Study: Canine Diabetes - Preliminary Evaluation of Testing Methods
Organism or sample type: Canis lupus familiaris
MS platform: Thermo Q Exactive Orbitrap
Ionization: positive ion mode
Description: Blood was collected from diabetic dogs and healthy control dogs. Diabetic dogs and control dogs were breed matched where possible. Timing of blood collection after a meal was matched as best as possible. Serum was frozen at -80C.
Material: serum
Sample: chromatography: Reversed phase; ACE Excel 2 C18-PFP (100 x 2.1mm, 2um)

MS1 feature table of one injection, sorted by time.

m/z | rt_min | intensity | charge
748.5415 | 11.60 | 1.1e5 | 1
295.2259 | 11.63 | 8.6e5 | 1
169.1219 | 11.63 | 1.7e5 | -
544.3863 | 11.63 | 1.6e5 | 1
205.6138 | 11.64 | 9.4e5 | 2
316.2475 | 11.64 | 2.0e5 | -
348.2734 | 11.64 | 1.9e5 | -
214.6002 | 11.64 | 1.0e5 | -
213.5999 | 11.64 | 9.6e4 | -
255.1583 | 11.64 | 9.4e4 | -
313.2364 | 11.66 | 6.9e5 | 1
89.0081 | 11.66 | 2.5e5 | -
226.1269 | 11.66 | 2.2e5 | 2
225.1479 | 11.66 | 1.7e5 | -
185.1160 | 11.66 | 1.1e5 | -
348.2008 | 11.67 | 7.9e5 | 1
353.1561 | 11.67 | 4.1e5 | -
470.3676 | 11.67 | 2.3e5 | 1
113.0593 | 11.67 | 2.2e5 | -
522.3744 | 11.67 | 1.9e5 | 2
704.5158 | 11.67 | 1.5e5 | 1
491.8467 | 11.67 | 9.5e4 | -
500.3603 | 11.68 | 2.3e5 | 2
540.3651 | 11.68 | 1.8e5 | 1
104.1067 | 11.68 | 1.8e5 | -
83.5168 | 11.71 | 1.3e5 | -
70.0125 | 11.74 | 3.8e5 | -
82.0220 | 11.74 | 3.2e5 | -
639.4468 | 11.74 | 8.5e4 | 2
478.3476 | 11.75 | 2.9e5 | 2
447.3098 | 11.75 | 2.1e5 | -
617.4307 | 11.75 | 1.5e5 | 2
469.8340 | 11.75 | 9.6e4 | 2
91.5044 | 11.76 | 4.9e5 | -
660.4887 | 11.76 | 1.7e5 | 1
110.9907 | 11.76 | 8.3e4 | -
595.4206 | 11.78 | 1.5e5 | 2
447.8206 | 11.78 | 1.3e5 | 2
213.1479 | 11.78 | 1.2e5 | -
304.1747 | 11.79 | 7.5e5 | -
113.0594 | 11.79 | 5.0e5 | -
456.3342 | 11.79 | 3.0e5 | 2
458.8120 | 11.80 | 8.8e4 | 2
89.5066 | 11.82 | 8.7e5 | -
426.3413 | 11.82 | 1.8e5 | 1
417.2938 | 11.82 | 7.5e4 | -
102.0063 | 11.83 | 2.0e5 | -
434.3209 | 11.84 | 3.4e5 | 2
573.4067 | 11.84 | 2.1e5 | 2
850.6083 | 11.84 | 7.6e4 | 1
82.0221 | 11.86 | 3.5e5 | -
616.4626 | 11.86 | 2.2e5 | 1
209.1531 | 11.86 | 1.7e5 | -
425.8076 | 11.86 | 1.3e5 | 2
436.7991 | 11.86 | 1.2e5 | 2
83.5168 | 11.86 | 1.1e5 | -
542.8817 | 11.86 | 1.1e5 | 2
551.3944 | 11.87 | 2.9e5 | 2
214.0890 | 11.89 | 2.6e5 | -
188.0615 | 11.89 | 1.5e5 | -
403.7943 | 11.89 | 1.1e5 | 2
265.1040 | 11.89 | 7.9e4 | -
482.3677 | 11.90 | 3.3e5 | 1
412.3077 | 11.90 | 2.5e5 | 2
690.4802 | 11.90 | 8.1e4 | 2
223.1687 | 11.90 | 7.5e4 | -
529.3811 | 11.91 | 3.2e5 | -
89.0081 | 11.91 | 3.0e5 | -
282.2054 | 11.91 | 1.9e5 | -
668.4678 | 11.91 | 1.1e5 | 2
806.5830 | 11.91 | 1.1e5 | 1
70.0125 | 11.93 | 3.7e5 | -
520.8682 | 11.93 | 1.3e5 | 2
367.3310 | 11.93 | 1.2e5 | -
177.1269 | 11.93 | 1.0e5 | -
531.8592 | 11.93 | 9.6e4 | 2
572.4364 | 11.94 | 2.2e5 | 1
264.1926 | 11.94 | 1.0e5 | -
414.7852 | 11.94 | 8.4e4 | -
529.8833 | 11.95 | 2.0e5 | 2
646.4546 | 11.95 | 1.5e5 | 2
134.0445 | 11.95 | 1.3e5 | -
216.1226 | 11.95 | 1.3e5 | -
92.5031 | 11.95 | 9.7e4 | -
169.1583 | 11.97 | 1.8e5 | -
507.3684 | 11.98 | 3.6e5 | 2
515.0293 | 11.98 | 7.5e4 | 3
624.4420 | 11.99 | 2.3e5 | 2
762.5553 | 11.99 | 1.6e5 | 1
498.8549 | 11.99 | 1.3e5 | 2
509.8462 | 11.99 | 1.0e5 | 2
89.5066 | 12.02 | 8.8e5 | -
476.8418 | 12.02 | 1.9e5 | 2
593.9152 | 12.02 | 9.3e4 | 2
89.0081 | 12.04 | 2.9e5 | -
209.1894 | 12.04 | 1.1e5 | -
468.3282 | 12.04 | 9.8e4 | 2
485.6787 | 12.04 | 8.1e4 | -
485.3552 | 12.05 | 4.9e5 | 2
602.4283 | 12.05 | 2.6e5 | 2
528.4099 | 12.05 | 2.2e5 | -
296.2552 | 12.05 | 2.1e5 | -
718.5300 | 12.05 | 2.1e5 | 1
500.3552 | 12.05 | 1.2e5 | 3
580.4158 | 12.06 | 3.0e5 | 2
487.8334 | 12.06 | 1.1e5 | 2
185.1532 | 12.08 | 2.4e5 | -
463.8439 | 12.08 | 2.0e5 | -
110.9910 | 12.08 | 8.6e4 | -
446.3153 | 12.08 | 7.8e4 | 2
181.0855 | 12.09 | 1.3e5 | -
219.1375 | 12.09 | 9.5e4 | -
230.2473 | 12.10 | 6.2e5 | -
262.1431 | 12.10 | 3.2e5 | -
89.0081 | 12.10 | 3.0e5 | -
102.0629 | 12.10 | 1.2e5 | -
277.1792 | 12.12 | 7.4e5 | 1
463.3421 | 12.12 | 4.4e5 | 1
465.8198 | 12.12 | 1.1e5 | -
697.4884 | 12.12 | 1.0e5 | 2
571.9021 | 12.12 | 9.8e4 | 2
156.0417 | 12.12 | 9.4e4 | -
454.8287 | 12.13 | 1.5e5 | 2
549.8891 | 12.14 | 1.1e5 | 2
111.0551 | 12.14 | 7.7e4 | -
89.5066 | 12.16 | 9.0e5 | -
674.5041 | 12.16 | 2.0e5 | -
675.4691 | 12.16 | 1.2e5 | 2
864.6249 | 12.16 | 7.6e4 | 1
441.3288 | 12.17 | 4.3e5 | 2
558.4022 | 12.17 | 3.5e5 | 2
216.0958 | 12.17 | 2.2e5 | -
153.1272 | 12.17 | 1.8e5 | -
432.8154 | 12.17 | 1.7e5 | 2
443.8064 | 12.17 | 1.4e5 | 2
333.1665 | 12.17 | 1.4e5 | -
560.8803 | 12.17 | 1.0e5 | 2
223.1688 | 12.17 | 7.9e4 | -
424.3017 | 12.17 | 7.5e4 | 2
171.1377 | 12.19 | 5.8e5 | -
114.0912 | 12.19 | 2.7e5 | -
186.2213 | 12.19 | 2.6e5 | -
209.1532 | 12.19 | 2.4e5 | -
342.2631 | 12.19 | 1.4e5 | -
227.2001 | 12.19 | 1.3e5 | -
110.9887 | 12.19 | 1.1e5 | -
534.3767 | 12.19 | 7.9e4 | 3
653.4625 | 12.20 | 2.0e5 | 2
484.3833 | 12.20 | 1.4e5 | 1
309.1687 | 12.20 | 1.1e5 | -
538.8668 | 12.20 | 1.1e5 | 2
122.0711 | 12.20 | 9.3e4 | -
135.0801 | 12.20 | 9.3e4 | -
519.3629 | 12.20 | 8.9e4 | 3
536.3897 | 12.22 | 4.0e5 | 2
527.8759 | 12.23 | 1.3e5 | 2
505.0259 | 12.23 | 8.8e4 | 3
89.0081 | 12.24 | 3.1e5 | -
631.4453 | 12.26 | 2.4e5 | 2
820.5982 | 12.26 | 1.3e5 | 1
421.7929 | 12.26 | 1.2e5 | 2
419.3154 | 12.27 | 2.6e5 | 2
630.4775 | 12.27 | 2.0e5 | -
376.2009 | 12.27 | 1.8e5 | -
410.8021 | 12.27 | 1.5e5 | 2
516.8536 | 12.27 | 1.2e5 | 2
726.5095 | 12.27 | 7.8e4 | 2
514.3763 | 12.28 | 4.1e5 | 2
540.4097 | 12.28 | 2.6e5 | 1
505.8627 | 12.28 | 1.7e5 | 2
609.9379 | 12.28 | 1.7e5 | 2
92.5031 | 12.28 | 1.0e5 | -
490.3505 | 12.28 | 7.9e4 | -
89.5066 | 12.31 | 9.3e5 | -
102.0068 | 12.31 | 1.5e5 | -
600.9227 | 12.31 | 9.3e4 | 2
609.4363 | 12.33 | 2.8e5 | 1
413.2860 | 12.33 | 2.1e5 | -
704.4959 | 12.33 | 1.3e5 | 2
373.2934 | 12.33 | 1.2e5 | -
492.3633 | 12.34 | 4.4e5 | 2
483.8497 | 12.34 | 1.8e5 | 2
183.1740 | 12.34 | 1.7e5 | -
255.1949 | 12.34 | 1.0e5 | -
277.1769 | 12.34 | 9.3e4 | -
539.0486 | 12.34 | 8.5e4 | 3
129.1272 | 12.35 | 5.7e5 | -
327.0072 | 12.35 | 2.0e5 | -
329.0042 | 12.35 | 1.8e5 | -
111.1164 | 12.35 | 1.5e5 | -
578.9096 | 12.35 | 1.1e5 | -
587.4217 | 12.37 | 2.9e5 | 2
776.5719 | 12.37 | 1.6e5 | -
718.4511 | 12.38 | 6.1e5 | 1
128.1068 | 12.38 | 1.8e5 | -
468.3074 | 12.38 | 1.3e5 | -
494.8407 | 12.38 | 1.2e5 | 2
682.4841 | 12.39 | 1.3e5 | 1
493.3661 | 12.39 | 8.4e4 | -
354.2841 | 12.41 | 9.2e5 | 1
177.0543 | 12.41 | 6.3e5 | -
223.0959 | 12.41 | 5.4e5 | -
380.2551 | 12.41 | 1.9e5 | -
149.0231 | 12.41 | 1.8e5 | -
586.4515 | 12.41 | 1.5e5 | -
111.0509 | 12.41 | 1.3e5 | -
163.1326 | 12.41 | 9.7e4 | -
272.2577 | 12.42 | 1.7e5 | -
461.8363 | 12.42 | 1.7e5 | 2
191.1426 | 12.43 | 6.6e5 | -
470.3497 | 12.43 | 4.2e5 | 2
565.4099 | 12.43 | 3.7e5 | 2
556.8969 | 12.43 | 1.2e5 | 2
682.9854 | 12.43 | 1.0e5 | -
660.4705 | 12.45 | 1.7e5 | 2
213.1481 | 12.45 | 1.3e5 | -
472.8274 | 12.45 | 1.1e5 | 2
524.3700 | 12.45 | 1.0e5 | -
922.6663 | 12.45 | 9.2e4 | -
509.6978 | 12.45 | 8.6e4 | -
567.8875 | 12.45 | 8.2e4 | 2
195.1377 | 12.45 | 8.1e4 | -
89.0081 | 12.46 | 3.6e5 | -
288.2890 | 12.46 | 1.4e5 | -
453.3226 | 12.46 | 8.0e4 | 2
278.2084 | 12.48 | 3.1e5 | 1
732.5451 | 12.48 | 1.9e5 | 1
495.0231 | 12.48 | 7.9e4 | -
543.3966 | 12.49 | 3.4e5 | 2
638.4574 | 12.49 | 1.9e5 | 2
534.8839 | 12.49 | 1.4e5 | 2
545.8745 | 12.49 | 9.1e4 | -
448.3366 | 12.50 | 3.2e5 | 1
518.3231 | 12.50 | 1.6e5 | -
311.1845 | 12.50 | 1.4e5 | 1
450.8142 | 12.50 | 1.1e5 | -
89.0081 | 12.52 | 3.5e5 | -
439.8231 | 12.52 | 1.3e5 | 2
211.1687 | 12.52 | 9.4e4 | -
200.2005 | 12.52 | 9.0e4 | -
228.1196 | 12.53 | 6.0e5 | 2
257.6190 | 12.53 | 2.4e5 | -
423.2952 | 12.53 | 1.9e5 | -
405.2848 | 12.53 | 1.5e5 | -
102.0611 | 12.53 | 1.2e5 | -
256.2263 | 12.54 | 3.5e5 | 1
97.0760 | 12.54 | 2.5e5 | -
448.8385 | 12.54 | 1.9e5 | -
521.8855 | 12.54 | 1.8e5 | -
274.1437 | 12.54 | 1.0e5 | -
711.5039 | 12.54 | 9.7e4 | 2
199.1688 | 12.56 | 6.5e5 | -
209.1531 | 12.56 | 6.4e5 | -
111.1165 | 12.56 | 4.2e5 | -
104.1068 | 12.56 | 3.0e5 | -
217.1793 | 12.56 | 1.7e5 | -
189.6065 | 12.56 | 9.1e4 | -
544.3622 | 12.57 | 3.2e5 | 1
142.1225 | 12.57 | 1.4e5 | -
754.4493 | 12.57 | 1.4e5 | -
193.1220 | 12.57 | 1.2e5 | -
688.5192 | 12.57 | 1.2e5 | -
174.9567 | 12.57 | 7.8e4 | -
521.3838 | 12.58 | 3.3e5 | 1
616.4438 | 12.58 | 2.3e5 | 1
476.2763 | 12.58 | 1.3e5 | -
512.8709 | 12.58 | 1.3e5 | 2
542.4252 | 12.58 | 1.1e5 | -
92.5031 | 12.60 | 1.6e5 | -
523.8618 | 12.60 | 1.1e5 | -
494.3231 | 12.63 | 4.1e5 | -
616.9456 | 12.63 | 1.4e5 | -
834.6096 | 12.63 | 1.1e5 | 1
598.4512 | 12.63 | 1.1e5 | 1
417.8101 | 12.63 | 9.7e4 | 2
428.8010 | 12.63 | 8.1e4 | -
689.9921 | 12.63 | 7.7e4 | -
426.3232 | 12.64 | 1.6e5 | 2
287.6247 | 12.64 | 1.5e5 | -
594.9323 | 12.64 | 1.4e5 | 2
490.8571 | 12.64 | 1.3e5 | -
585.9173 | 12.64 | 8.2e4 | 2
311.1257 | 12.64 | 7.9e4 | -
499.3707 | 12.65 | 2.8e5 | 2
278.6385 | 12.65 | 1.7e5 | -
290.2082 | 12.67 | 3.1e5 | -
268.2262 | 12.67 | 2.3e5 | -
542.3232 | 12.67 | 2.2e5 | 1
501.8483 | 12.67 | 1.1e5 | 2
217.1036 | 12.67 | 1.1e5 | -
288.2888 | 12.67 | 9.7e4 | -
689.4864 | 12.67 | 9.5e4 | 1
180.1015 | 12.68 | 2.2e5 | -
594.4316 | 12.68 | 1.9e5 | 1
92.5031 | 12.68 | 1.1e5 | -
219.1947 | 12.70 | 1.8e5 | -
236.2214 | 12.70 | 1.3e5 | -
368.2785 | 12.71 | 1.7e5 | -
452.2757 | 12.71 | 1.6e5 | -
512.3333 | 12.71 | 9.7e4 | -
572.4169 | 12.72 | 2.0e5 | 2
667.4785 | 12.72 | 1.0e5 | 2
644.4931 | 12.72 | 1.0e5 | -
790.5865 | 12.72 | 9.5e4 | 1
111.0548 | 12.72 | 8.1e4 | -
89.0081 | 12.74 | 4.4e5 | -
477.3576 | 12.74 | 2.7e5 | -
110.9891 | 12.74 | 1.6e5 | -
468.8444 | 12.74 | 9.6e4 | -
185.6263 | 12.74 | 7.6e4 | -
208.0983 | 12.76 | 8.1e5 | -
437.1923 | 12.76 | 3.9e5 | 1
299.2571 | 12.76 | 2.3e5 | -
91.0084 | 12.76 | 1.9e5 | -
197.1532 | 12.76 | 1.7e5 | -
415.2110 | 12.76 | 1.5e5 | -
219.1374 | 12.76 | 1.2e5 | -
432.2372 | 12.76 | 1.1e5 | -
479.8352 | 12.76 | 9.7e4 | -
460.2682 | 12.76 | 8.4e4 | -
281.2467 | 12.78 | 1.7e5 | -
92.5031 | 12.78 | 1.4e5 | -
477.8591 | 12.78 | 1.3e5 | 2
228.1238 | 12.78 | 7.8e4 | -
104.1068 | 12.79 | 5.5e5 | -
266.6383 | 12.79 | 4.3e5 | 2
516.3051 | 12.79 | 2.6e5 | 1
275.6248 | 12.79 | 2.5e5 | 2
550.4055 | 12.79 | 2.0e5 | 2
197.5363 | 12.79 | 1.6e5 | -
219.1738 | 12.79 | 1.2e5 | -
645.4616 | 12.79 | 1.1e5 | 2
541.8912 | 12.79 | 9.5e4 | -
90.0084 | 12.79 | 8.1e4 | -
274.6246 | 12.81 | 1.6e5 | 2
183.1740 | 12.81 | 1.1e5 | -
227.2000 | 12.85 | 2.1e5 | -
249.1820 | 12.85 | 1.5e5 | -
276.6224 | 12.85 | 1.4e5 | -
623.4522 | 12.85 | 1.2e5 | 2
214.2522 | 12.85 | 1.0e5 | -
296.1380 | 12.85 | 9.7e4 | -
89.0081 | 12.86 | 4.5e5 | -
696.4993 | 12.86 | 7.5e4 | -
478.2921 | 12.87 | 8.3e5 | 1
344.2785 | 12.87 | 1.6e5 | -
482.3215 | 12.87 | 8.5e4 | -
143.1063 | 12.87 | 7.5e4 | -
227.1636 | 12.87 | 7.5e4 | -
294.2631 | 12.89 | 2.1e5 | -
251.1636 | 12.89 | 2.1e5 | -
299.2187 | 12.89 | 1.8e5 | -
455.3446 | 12.89 | 1.6e5 | 2
277.2365 | 12.89 | 1.4e5 | -
528.8932 | 12.89 | 1.1e5 | -
424.7766 | 12.89 | 9.1e4 | -
412.7766 | 12.89 | 8.2e4 | -
502.2918 | 12.90 | 7.5e5 | 1
89.0081 | 12.91 | 4.5e5 | -
281.2468 | 12.94 | 6.7e5 | 1
219.1376 | 12.94 | 4.9e5 | -
228.1239 | 12.94 | 4.8e5 | -
317.2678 | 12.94 | 4.3e5 | -
528.3919 | 12.94 | 1.4e5 | -
601.4375 | 12.94 | 1.2e5 | 2
227.1240 | 12.94 | 1.1e5 | -
546.2814 | 12.94 | 1.0e5 | -
265.1791 | 12.94 | 9.8e4 | -
233.2105 | 12.95 | 3.1e5 | -
185.1532 | 12.95 | 2.8e5 | -
255.1926 | 12.95 | 2.6e5 | -
339.2499 | 12.95 | 2.4e5 | -
484.3842 | 12.95 | 1.9e5 | 1
230.2473 | 12.95 | 1.0e5 | -
287.6325 | 12.97 | 4.0e5 | 2
289.6303 | 12.97 | 3.9e5 | 1
287.1341 | 12.97 | 1.7e5 | -
184.0733 | 12.97 | 1.0e5 | -
291.6463 | 12.98 | 6.3e5 | 2
300.6328 | 12.98 | 5.4e5 | 2
566.3209 | 12.98 | 4.8e5 | 1
301.6303 | 12.98 | 2.3e5 | 2
92.5032 | 12.98 | 1.6e5 | -
299.1341 | 12.98 | 1.1e5 | -
746.4828 | 12.99 | 7.4e5 | 1
233.1895 | 12.99 | 3.4e5 | 1
440.3574 | 12.99 | 3.2e5 | 1
506.3802 | 12.99 | 1.3e5 | 2
579.4259 | 12.99 | 9.2e4 | 2
250.1180 | 13.01 | 4.8e5 | -
111.0510 | 13.01 | 1.8e5 | -
184.4851 | 13.01 | 1.0e5 | -
227.2000 | 13.01 | 9.1e4 | -
433.3311 | 13.01 | 8.4e4 | -
91.0084 | 13.02 | 2.1e5 | -
267.6092 | 13.04 | 4.7e5 | 2
258.6228 | 13.04 | 4.7e5 | -
396.3309 | 13.04 | 3.7e5 | 1
279.6091 | 13.04 | 3.4e5 | -
270.6226 | 13.04 | 3.0e5 | -
